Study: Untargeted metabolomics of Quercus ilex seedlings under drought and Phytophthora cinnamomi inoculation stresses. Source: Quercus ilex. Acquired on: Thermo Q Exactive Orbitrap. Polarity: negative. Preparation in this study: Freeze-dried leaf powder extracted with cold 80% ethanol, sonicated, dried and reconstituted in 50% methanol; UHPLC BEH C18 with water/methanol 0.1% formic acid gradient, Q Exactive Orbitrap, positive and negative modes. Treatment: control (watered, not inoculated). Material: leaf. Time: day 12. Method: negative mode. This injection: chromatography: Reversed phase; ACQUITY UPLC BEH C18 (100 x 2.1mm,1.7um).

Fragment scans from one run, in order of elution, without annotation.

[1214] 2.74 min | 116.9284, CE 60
(99.9259, 95%); (116.9287, 100%)

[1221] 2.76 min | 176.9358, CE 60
(78.9591, 100%); (158.9256, 9%); (176.9361, 7%)

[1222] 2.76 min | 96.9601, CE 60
(78.9591, 100%); (96.9602, 4%)

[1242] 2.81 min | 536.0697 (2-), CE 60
(90.0872, 10%); (91.4616, 10%); (95.7964, 8%); (145.0295, 21%); (164.7435, 10%); (178.8756, 11%)
(201.0191, 11%); (224.9478, 11%); (229.0155, 13%); (229.1262, 9%); (249.0414, 15%); (261.2300, 11%)
(275.0179, 12%); (284.2530, 10%); (300.9994, 100%); (388.3607, 10%); (582.2963, 13%); (590.5086, 12%)

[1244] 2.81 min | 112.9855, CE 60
(68.9958, 100%)

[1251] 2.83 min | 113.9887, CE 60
(68.9958, 100%); (69.9992, 94%); (113.9890, 4%)

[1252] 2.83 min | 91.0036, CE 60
(52.3063, 100%)

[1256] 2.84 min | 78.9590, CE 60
(62.9642, 1%); (78.9591, 100%)

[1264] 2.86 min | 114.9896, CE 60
(68.9958, 100%); (69.9992, 4%); (78.9592, 5%); (97.9314, 24%)

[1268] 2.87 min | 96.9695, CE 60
(78.9591, 100%); (96.9697, 9%)

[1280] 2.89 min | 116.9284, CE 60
(99.9259, 88%); (116.9286, 100%)

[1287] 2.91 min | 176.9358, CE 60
(78.9591, 100%); (158.9255, 10%); (176.9361, 7%)

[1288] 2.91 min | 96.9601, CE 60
(78.9591, 100%); (96.9602, 3%)

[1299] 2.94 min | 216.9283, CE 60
(78.9591, 100%); (96.9605, 6%); (96.9697, 46%)

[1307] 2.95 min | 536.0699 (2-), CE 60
(91.4585, 11%); (91.4636, 7%); (109.0296, 7%); (123.0456, 6%); (145.0297, 8%); (147.0450, 8%)
(149.0242, 6%); (185.0249, 9%); (201.0192, 6%); (229.0150, 14%); (249.0398, 14%); (257.0087, 12%)
(275.0201, 24%); (289.0722, 6%); (300.9990, 100%); (302.0059, 8%); (326.6490, 6%); (637.2045, 8%)

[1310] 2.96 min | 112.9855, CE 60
(68.9958, 100%)

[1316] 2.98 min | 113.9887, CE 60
(68.9958, 100%); (69.9991, 92%); (113.9890, 5%)

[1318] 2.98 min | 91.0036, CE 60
(57.6792, 77%); (59.6024, 96%); (62.5798, 100%); (66.6648, 97%); (70.2261, 80%); (70.5431, 82%)

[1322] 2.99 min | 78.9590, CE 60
(62.9642, 1%); (78.9591, 100%)

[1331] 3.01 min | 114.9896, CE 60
(68.9958, 100%); (97.9315, 19%)

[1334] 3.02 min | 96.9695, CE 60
(78.9591, 100%); (96.9697, 9%)

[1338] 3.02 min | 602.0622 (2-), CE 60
(109.0294, 18%); (123.0456, 34%); (125.0241, 23%); (133.0298, 22%); (137.0245, 23%); (145.0299, 19%)
(173.0250, 23%); (229.0143, 23%); (245.0820, 33%); (249.0408, 34%); (274.0110, 22%); (275.0193, 66%)
(289.0720, 50%); (299.9898, 30%); (300.9986, 100%); (314.0057, 19%); (467.0223, 37%); (493.0038, 37%)

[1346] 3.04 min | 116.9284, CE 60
(99.9259, 93%); (116.9286, 100%)

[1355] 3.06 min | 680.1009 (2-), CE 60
(123.0453, 8%); (125.0241, 19%); (137.0244, 6%); (145.0294, 5%); (151.0405, 7%); (159.0454, 7%)
(161.0247, 8%); (173.0252, 6%); (201.0202, 7%); (203.0352, 6%); (229.0148, 8%); (249.0405, 13%)
(275.0197, 20%); (283.9968, 5%); (289.0718, 10%); (300.9993, 100%); (302.0020, 7%); (783.0707, 9%)

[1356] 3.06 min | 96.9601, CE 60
(78.9591, 100%)

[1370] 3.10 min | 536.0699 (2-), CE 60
(117.0347, 5%); (123.0453, 7%); (145.0297, 11%); (173.0245, 8%); (185.0246, 7%); (201.0196, 7%)
(203.0352, 6%); (229.0148, 11%); (231.0304, 6%); (249.0408, 13%); (257.0094, 7%); (275.0201, 23%)
(283.9961, 8%); (289.0725, 8%); (299.9917, 8%); (300.9992, 100%); (302.0025, 6%); (421.0420, 5%)

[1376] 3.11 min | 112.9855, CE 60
(68.9958, 100%)

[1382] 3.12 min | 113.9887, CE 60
(68.9958, 100%); (69.9992, 95%); (113.9889, 5%)

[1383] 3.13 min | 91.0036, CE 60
(54.5358, 84%); (59.1784, 82%); (62.2204, 81%); (62.5617, 82%); (62.5650, 80%); (62.8163, 77%)
(66.4041, 95%); (67.5141, 89%); (80.4496, 100%)

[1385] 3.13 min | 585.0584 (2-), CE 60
(91.4589, 8%); (123.0453, 8%); (145.0295, 11%); (151.0402, 7%); (173.0248, 8%); (185.0251, 7%)
(201.0196, 7%); (203.0344, 7%); (229.0148, 11%); (231.0300, 6%); (249.0404, 13%); (275.0208, 22%)
(283.9977, 7%); (289.0713, 7%); (299.9908, 11%); (300.9991, 100%); (302.0027, 6%); (421.0396, 6%)
